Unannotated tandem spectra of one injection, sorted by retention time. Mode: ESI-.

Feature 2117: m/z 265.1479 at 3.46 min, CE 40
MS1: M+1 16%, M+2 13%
55.0069 33
56.0537 37
67.9540 34
96.9590 999
133.0010 38
241.0249 40
265.1482 874

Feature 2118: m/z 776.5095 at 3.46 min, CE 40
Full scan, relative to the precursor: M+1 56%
78.9580 975
133.0693 316
152.9952 822
253.2166 749
299.2588 999
301.8034 430
435.2552 319
689.4760 928
716.5228 303
776.5176 296

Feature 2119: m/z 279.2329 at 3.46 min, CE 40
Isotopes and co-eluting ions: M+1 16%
96.9593 57
279.2330 999

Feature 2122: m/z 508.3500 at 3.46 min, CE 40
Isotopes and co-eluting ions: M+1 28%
61.9871 999
63.9128 135
293.2567 158
301.8056 320
322.6618 178
343.7686 149
390.1852 150

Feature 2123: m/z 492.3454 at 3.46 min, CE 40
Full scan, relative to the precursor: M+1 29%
78.9578 919
122.0000 33
140.0108 173
152.9943 52
196.0372 261
295.2997 147
301.8026 42
492.3454 999

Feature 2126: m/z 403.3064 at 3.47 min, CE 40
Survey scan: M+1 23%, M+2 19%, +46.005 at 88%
50.1765 488
62.1825 517
63.2488 482
68.7100 489
95.7047 539
107.7623 532
187.6752 482
301.7760 574
334.5653 589
403.3097 999

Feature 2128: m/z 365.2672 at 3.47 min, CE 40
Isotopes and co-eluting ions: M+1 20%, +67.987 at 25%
59.0125 186
283.2642 999
301.7688 35
301.8019 67
321.3166 44
365.2659 299

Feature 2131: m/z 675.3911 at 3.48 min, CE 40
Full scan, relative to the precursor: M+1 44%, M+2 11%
61.9871 999
301.7780 114
304.2030 31
585.6366 35

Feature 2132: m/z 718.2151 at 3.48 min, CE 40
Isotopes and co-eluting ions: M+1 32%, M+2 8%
61.9871 144
121.8407 48
122.9723 51
139.0321 47
216.8091 50
283.2641 999
301.7874 139
311.9726 61
569.8245 48
608.2465 929

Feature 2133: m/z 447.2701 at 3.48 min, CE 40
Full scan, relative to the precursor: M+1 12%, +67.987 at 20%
59.0125 657
83.1064 94
92.9708 83
141.0164 295
212.1565 82
279.8223 83
283.2643 999
301.7934 362
365.2676 873

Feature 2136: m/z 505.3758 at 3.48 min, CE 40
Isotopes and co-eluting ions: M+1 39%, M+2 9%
59.0125 999
301.7787 30
445.3556 92

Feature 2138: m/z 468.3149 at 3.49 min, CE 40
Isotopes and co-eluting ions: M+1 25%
75.0492 38
78.9209 40
84.9221 42
141.1593 40
198.8766 40
283.2642 999
301.3403 42
301.7843 161
356.1248 46

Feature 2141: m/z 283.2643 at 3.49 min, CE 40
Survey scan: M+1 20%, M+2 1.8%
283.1896 8
283.2641 999

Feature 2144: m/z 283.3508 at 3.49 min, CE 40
283.1880 11
283.2643 999

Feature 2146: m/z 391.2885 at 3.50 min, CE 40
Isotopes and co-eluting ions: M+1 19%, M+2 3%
59.0125 999

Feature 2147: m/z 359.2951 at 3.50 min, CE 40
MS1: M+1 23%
59.0126 99
119.8668 40
168.8482 44
185.0432 38
274.3260 40
301.7869 87
359.2959 999

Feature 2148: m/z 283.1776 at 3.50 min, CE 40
70.8140 999

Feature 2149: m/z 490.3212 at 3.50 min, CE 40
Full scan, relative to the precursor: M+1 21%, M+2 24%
62.0271 47
121.9543 580
124.0071 90
250.9853 46
301.7911 100
318.8337 51
339.3270 571
370.0495 56
379.3044 63
490.3156 999

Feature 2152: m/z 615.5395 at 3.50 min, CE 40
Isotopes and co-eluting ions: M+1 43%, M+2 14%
283.2641 999

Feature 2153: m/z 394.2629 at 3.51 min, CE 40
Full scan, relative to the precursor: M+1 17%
57.0331 36
59.0126 57
61.9871 999
187.2202 36
301.8000 118
318.8832 43
347.3750 38

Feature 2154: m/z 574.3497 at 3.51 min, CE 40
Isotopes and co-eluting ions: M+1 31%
61.9872 84
78.9578 816
111.0386 64
140.0111 83
196.0375 214
236.7797 64
301.8021 111
405.9914 65
420.7705 61
492.3460 999

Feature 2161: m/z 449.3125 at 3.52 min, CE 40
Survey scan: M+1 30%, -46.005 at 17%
67.8220 733
98.2264 684
137.8831 696
301.8010 999

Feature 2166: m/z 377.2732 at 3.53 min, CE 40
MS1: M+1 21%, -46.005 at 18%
50.4785 786
70.8802 683
89.1675 800
103.0859 844
114.2183 999
117.7703 838
168.6813 906
200.4399 887
301.8015 970
302.4317 871

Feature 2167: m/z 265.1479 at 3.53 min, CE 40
66.1273 30
70.5404 33
72.2865 35
83.7643 31
84.6955 42
92.4770 30
96.9590 925
120.4003 42
195.9908 35
265.1478 999

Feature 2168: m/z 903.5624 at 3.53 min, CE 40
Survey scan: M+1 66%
78.9578 486
96.9687 149
241.0124 189
299.2592 278
301.7855 426
305.2497 259
397.3167 100
469.2480 121
781.3734 130
903.5657 999

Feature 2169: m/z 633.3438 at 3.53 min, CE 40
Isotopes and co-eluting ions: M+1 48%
61.9871 999
79.9945 51
130.9630 63
200.8647 57
301.7901 85
343.1893 51
446.6938 54
498.5744 50

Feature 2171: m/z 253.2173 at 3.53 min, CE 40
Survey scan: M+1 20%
97.9656 14
253.2171 999

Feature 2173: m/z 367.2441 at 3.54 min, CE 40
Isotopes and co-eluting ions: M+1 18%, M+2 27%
55.9776 342
101.9343 347
285.2751 407
301.7809 999

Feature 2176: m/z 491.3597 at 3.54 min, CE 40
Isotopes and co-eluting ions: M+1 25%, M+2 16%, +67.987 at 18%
60.7628 880
100.6288 722
112.4857 661
118.2065 654
123.3661 648
128.2511 654
265.8164 716
301.7905 999

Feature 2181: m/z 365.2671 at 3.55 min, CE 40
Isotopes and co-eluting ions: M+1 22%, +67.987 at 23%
52.0717 110
59.0129 146
76.9536 95
82.0697 91
174.8354 111
283.2642 999
301.8043 341
365.2670 380

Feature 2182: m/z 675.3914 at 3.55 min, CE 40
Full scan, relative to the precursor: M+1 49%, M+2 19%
59.9867 49
61.9871 999
86.1019 60
251.1958 55
301.7843 93

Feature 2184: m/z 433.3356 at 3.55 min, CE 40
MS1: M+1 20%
59.0125 999
67.0476 136
69.9406 119
73.0445 142
259.9098 129
301.7839 232
343.8165 131

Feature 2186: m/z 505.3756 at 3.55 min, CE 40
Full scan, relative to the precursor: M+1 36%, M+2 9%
50.0316 44
56.8901 40
59.0125 999
141.1450 38
301.7840 63
445.3589 59

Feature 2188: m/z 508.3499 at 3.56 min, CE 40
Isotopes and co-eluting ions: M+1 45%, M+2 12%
61.9870 999
210.0788 130
257.8986 134
277.2178 130
286.8647 135
301.7793 662

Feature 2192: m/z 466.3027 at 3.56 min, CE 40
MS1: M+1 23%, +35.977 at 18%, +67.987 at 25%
59.0125 313
61.9871 729
160.0784 227
177.1978 282
201.2155 264
301.7762 999

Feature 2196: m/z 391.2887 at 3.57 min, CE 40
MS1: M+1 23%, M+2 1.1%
59.0125 999
309.2802 117

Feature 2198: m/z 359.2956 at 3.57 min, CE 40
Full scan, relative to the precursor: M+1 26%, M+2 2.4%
59.0126 59
301.8033 72
315.3052 47
359.2956 999

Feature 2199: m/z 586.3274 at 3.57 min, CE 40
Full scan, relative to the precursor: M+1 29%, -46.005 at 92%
61.9870 999
68.9760 150
234.0848 123
301.8078 142
340.8744 147

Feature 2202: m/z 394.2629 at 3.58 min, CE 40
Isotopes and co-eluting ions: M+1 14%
58.0392 53
59.0126 62
61.9871 999
301.7719 91
351.4195 53

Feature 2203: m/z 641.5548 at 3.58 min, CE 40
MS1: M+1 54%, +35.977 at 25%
256.9734 92
297.8440 97
309.2802 999
369.3203 77

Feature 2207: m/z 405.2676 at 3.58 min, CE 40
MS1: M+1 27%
59.0127 238
60.7604 243
309.2788 999

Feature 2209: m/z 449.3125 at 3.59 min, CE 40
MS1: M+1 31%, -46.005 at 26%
74.0570 182
90.0646 174
203.8979 187
206.9309 210
241.2573 188
292.1465 188
301.7923 999
350.1522 167

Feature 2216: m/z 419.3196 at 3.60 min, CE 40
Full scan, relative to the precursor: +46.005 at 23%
50.9912 266
59.0127 999
140.9934 314
301.7912 664
305.0862 303

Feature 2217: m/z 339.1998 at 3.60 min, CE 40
52.9923 70
58.9989 74
138.9269 74
182.7966 87
183.0109 334
301.8041 130
339.2000 999

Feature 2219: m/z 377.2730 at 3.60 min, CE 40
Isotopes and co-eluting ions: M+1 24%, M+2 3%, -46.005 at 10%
51.9223 452
83.0769 554
107.0735 625
204.7810 571
287.2402 559
301.7939 999
309.2820 733

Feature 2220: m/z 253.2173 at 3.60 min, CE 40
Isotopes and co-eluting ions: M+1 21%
194.9964 16
253.2171 999

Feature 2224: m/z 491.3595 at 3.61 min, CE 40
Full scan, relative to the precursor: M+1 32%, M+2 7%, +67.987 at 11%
127.9555 478
207.7999 463
294.8989 422
301.7784 999
301.8146 509

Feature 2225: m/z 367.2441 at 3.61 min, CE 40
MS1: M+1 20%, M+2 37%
50.2930 903
88.1682 813
130.6703 860
324.8071 999

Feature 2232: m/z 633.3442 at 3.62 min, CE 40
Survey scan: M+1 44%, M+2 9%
61.9871 999
90.0374 67
221.9632 64
301.7871 109
578.5643 69

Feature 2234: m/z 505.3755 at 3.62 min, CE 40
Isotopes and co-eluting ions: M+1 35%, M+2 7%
59.0125 999
153.0060 30
301.8066 110
445.3531 61

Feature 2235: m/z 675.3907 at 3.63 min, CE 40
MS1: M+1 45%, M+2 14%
56.1587 53
61.9871 999
81.7872 46
178.3851 56
301.7813 91
397.3162 53

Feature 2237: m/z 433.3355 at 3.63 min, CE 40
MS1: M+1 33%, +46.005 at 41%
59.0125 999
66.5711 146
274.2897 182
301.7869 268
315.6320 178
386.5652 171

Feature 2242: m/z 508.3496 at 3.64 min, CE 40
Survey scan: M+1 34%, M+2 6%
61.9870 999
214.7667 129
227.1641 121
252.8571 132
271.0414 145
301.7917 220

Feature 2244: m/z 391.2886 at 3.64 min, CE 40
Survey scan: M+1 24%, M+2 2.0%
59.0125 999
301.7773 35
309.2799 33

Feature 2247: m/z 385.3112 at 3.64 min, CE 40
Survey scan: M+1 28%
122.9818 39
128.1010 44
272.9771 40
301.8120 43
385.3112 999

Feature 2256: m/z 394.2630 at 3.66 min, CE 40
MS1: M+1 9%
61.9872 999
129.0463 120
133.1132 129
135.9914 123
301.7861 563

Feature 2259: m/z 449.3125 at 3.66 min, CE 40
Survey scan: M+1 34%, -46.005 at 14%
116.0259 315
150.9955 393
167.9583 338
301.7954 999

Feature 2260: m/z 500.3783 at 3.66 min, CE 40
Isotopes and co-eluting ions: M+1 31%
60.9390 30
79.9562 252
80.9638 44
179.8581 36
301.7688 74
301.8102 95
321.6901 36
339.1365 31
444.9682 39
500.3777 999

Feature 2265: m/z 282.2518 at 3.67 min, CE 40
62.0036 27
75.0021 28
282.2520 999

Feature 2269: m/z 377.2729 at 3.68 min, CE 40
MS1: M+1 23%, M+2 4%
51.5663 735
52.3960 830
92.3807 720
136.1975 794
144.8593 862
148.7857 840
301.7810 999

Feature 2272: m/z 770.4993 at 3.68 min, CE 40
78.9578 591
96.9340 543
266.8514 455
301.7902 721
491.5984 572
770.4894 999

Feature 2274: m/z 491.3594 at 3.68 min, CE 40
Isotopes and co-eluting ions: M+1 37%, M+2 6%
55.0244 633
201.7794 623
301.7788 999
301.8120 958
450.3321 705

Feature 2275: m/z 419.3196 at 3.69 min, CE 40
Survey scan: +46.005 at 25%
59.0127 999
80.9260 385
301.8005 580
306.2462 384

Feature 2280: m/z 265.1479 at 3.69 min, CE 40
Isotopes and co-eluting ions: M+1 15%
96.9590 999
147.9483 35
265.1480 832

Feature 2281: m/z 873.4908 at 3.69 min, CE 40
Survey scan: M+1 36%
78.9577 161
253.2168 999
301.7676 296
301.8085 259
327.2331 507
508.7242 170
791.4843 471
791.6404 153

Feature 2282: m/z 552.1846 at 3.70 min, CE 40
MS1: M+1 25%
63.0309 64
139.0385 57
227.2015 999
301.8095 62
552.1847 347

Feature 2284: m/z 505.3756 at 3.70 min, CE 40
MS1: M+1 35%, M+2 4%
59.0126 999
160.9644 31
301.7776 42
445.3543 48

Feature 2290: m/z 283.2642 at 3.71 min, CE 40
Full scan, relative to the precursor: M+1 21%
283.1886 12
283.2640 999

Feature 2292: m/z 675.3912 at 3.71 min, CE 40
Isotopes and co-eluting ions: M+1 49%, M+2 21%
61.9871 999
79.0864 51
166.9971 40
193.1080 41
266.7671 45
301.8030 62

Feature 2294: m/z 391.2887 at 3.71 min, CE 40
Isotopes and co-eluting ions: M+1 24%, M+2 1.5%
59.0125 999
301.7871 32

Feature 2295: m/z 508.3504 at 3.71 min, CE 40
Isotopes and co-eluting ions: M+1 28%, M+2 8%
59.0127 260
61.9872 999
86.0274 150
301.7714 541
301.8133 369
337.2955 142

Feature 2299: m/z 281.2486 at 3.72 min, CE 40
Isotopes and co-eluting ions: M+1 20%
153.1547 6
281.2486 999

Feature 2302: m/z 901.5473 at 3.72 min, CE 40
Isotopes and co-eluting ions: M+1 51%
78.9581 550
98.1342 362
162.1245 307
166.8744 278
241.0116 527
283.2641 526
427.3512 275
628.2385 348
638.1278 279
901.5515 999

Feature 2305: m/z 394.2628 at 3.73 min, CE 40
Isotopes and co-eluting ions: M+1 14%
57.9322 92
59.0127 117
61.9870 999
236.2050 88
301.8014 430
335.9746 93

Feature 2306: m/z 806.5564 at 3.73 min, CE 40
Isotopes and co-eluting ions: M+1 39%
59.0126 260
78.9577 174
253.2173 999
271.2279 392
301.8032 306
732.5135 737

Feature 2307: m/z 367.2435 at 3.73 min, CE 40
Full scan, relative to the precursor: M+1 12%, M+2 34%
68.9733 935
119.0856 948
301.8079 933
322.2201 999

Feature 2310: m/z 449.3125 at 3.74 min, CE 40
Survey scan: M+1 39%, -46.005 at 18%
69.0063 378
218.8646 416
301.7717 671
301.8121 999

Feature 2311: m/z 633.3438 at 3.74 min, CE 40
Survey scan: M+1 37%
61.9871 999
71.9586 59
272.8510 50
301.7899 72
306.7768 59
441.1121 54
557.3270 54

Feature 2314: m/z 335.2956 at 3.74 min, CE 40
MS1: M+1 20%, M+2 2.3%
240.7934 8
275.1505 9
301.7790 12
307.9662 8
327.1235 8
335.2955 999

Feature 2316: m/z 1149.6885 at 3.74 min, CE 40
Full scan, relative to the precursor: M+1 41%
87.0080 297
142.0495 93
290.0900 470
301.7812 337
1149.6896 999

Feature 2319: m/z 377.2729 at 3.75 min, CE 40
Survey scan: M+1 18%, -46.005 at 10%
124.1684 601
183.8701 610
188.0866 601
301.7980 999

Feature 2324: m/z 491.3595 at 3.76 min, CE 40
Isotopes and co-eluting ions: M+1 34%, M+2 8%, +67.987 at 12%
56.6549 516
80.6977 524
86.0192 641
98.6993 470
121.9617 513
141.2728 569
301.7840 999

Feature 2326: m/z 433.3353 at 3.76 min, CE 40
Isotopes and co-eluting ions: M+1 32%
50.0395 154
59.0126 999
60.0760 172

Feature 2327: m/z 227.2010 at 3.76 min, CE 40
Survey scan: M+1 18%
85.9907 67
89.7148 78
123.3998 75
227.2010 999

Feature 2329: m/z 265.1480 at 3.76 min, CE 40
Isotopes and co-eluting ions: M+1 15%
51.1727 32
96.9590 815
107.4507 32
121.2537 37
121.5494 38
128.6856 34
265.1476 999

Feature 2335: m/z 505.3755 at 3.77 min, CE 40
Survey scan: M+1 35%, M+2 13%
59.0125 999
125.0907 44
150.1149 38
301.7712 56
301.8101 68
445.3535 77
459.3184 35
497.7048 38

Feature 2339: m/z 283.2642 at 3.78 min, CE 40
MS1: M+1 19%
105.9387 5
283.2641 999

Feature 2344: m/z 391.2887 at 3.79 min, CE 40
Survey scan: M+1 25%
59.0126 999
301.7976 37

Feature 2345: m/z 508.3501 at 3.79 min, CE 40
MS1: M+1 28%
61.9870 999
108.1091 131
217.8434 151
424.5129 150

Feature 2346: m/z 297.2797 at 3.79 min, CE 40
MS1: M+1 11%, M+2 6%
183.0108 116
226.1010 27
297.2792 999

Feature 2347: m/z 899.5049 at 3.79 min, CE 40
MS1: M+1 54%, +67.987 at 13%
134.1534 168
237.0711 172
279.2342 916
301.7786 188
327.2324 557
427.9486 161
817.5046 999

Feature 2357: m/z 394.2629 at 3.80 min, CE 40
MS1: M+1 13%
61.9871 999
72.0193 122
77.0734 125
84.9424 120
301.7841 217

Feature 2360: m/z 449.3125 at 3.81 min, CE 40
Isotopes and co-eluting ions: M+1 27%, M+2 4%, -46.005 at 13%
56.3682 315
133.3987 367
152.3727 327
301.7756 999
301.8174 601
409.2194 382

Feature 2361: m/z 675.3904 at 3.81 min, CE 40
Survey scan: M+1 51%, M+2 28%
61.9871 999
66.5636 49
94.2157 41
107.9598 42
119.5087 43
160.4116 37
301.7943 206

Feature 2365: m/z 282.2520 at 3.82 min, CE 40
63.5144 27
63.8299 26
96.3090 31
100.1909 27
110.0345 25
166.5948 28
173.0223 27
215.3837 31
282.2519 999

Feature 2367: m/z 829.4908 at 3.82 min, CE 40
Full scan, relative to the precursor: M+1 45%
78.9580 810
197.1456 354
241.0122 366
253.2178 595
291.2347 720
301.7708 451
312.0255 387
445.4592 401
821.0004 356
829.4955 999

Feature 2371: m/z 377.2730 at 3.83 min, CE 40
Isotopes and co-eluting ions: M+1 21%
71.6249 999
79.8737 729
85.5516 792
137.1523 737
301.8017 833

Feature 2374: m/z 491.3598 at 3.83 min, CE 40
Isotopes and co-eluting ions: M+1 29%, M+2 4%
151.1120 200
153.1490 213
206.8033 205
301.7966 999

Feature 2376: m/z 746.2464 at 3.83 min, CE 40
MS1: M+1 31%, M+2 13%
61.9872 77
279.2350 45
301.7941 51
311.2955 999
311.3341 57
311.9749 64
636.2773 733
646.0174 34
656.5125 37

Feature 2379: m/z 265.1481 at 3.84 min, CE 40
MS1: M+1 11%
54.9681 37
92.1209 39
96.9590 998
215.2491 44
232.8138 39
265.1481 999

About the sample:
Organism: Homo sapiens
Acquired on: Thermo Q Exactive HF hybrid Orbitrap
Preparation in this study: Cells washed in PBS, scraped, extracted in ice-cold methanol with internal lipid standards; HILIC metabolomics and lipidomics on Q Exactive HF, positive and negative mode separately, full MS-ddMS2.
Sample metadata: strain: A549; material: A549 cells; treatment: mock infection (DMEM only); time: 4 days
Data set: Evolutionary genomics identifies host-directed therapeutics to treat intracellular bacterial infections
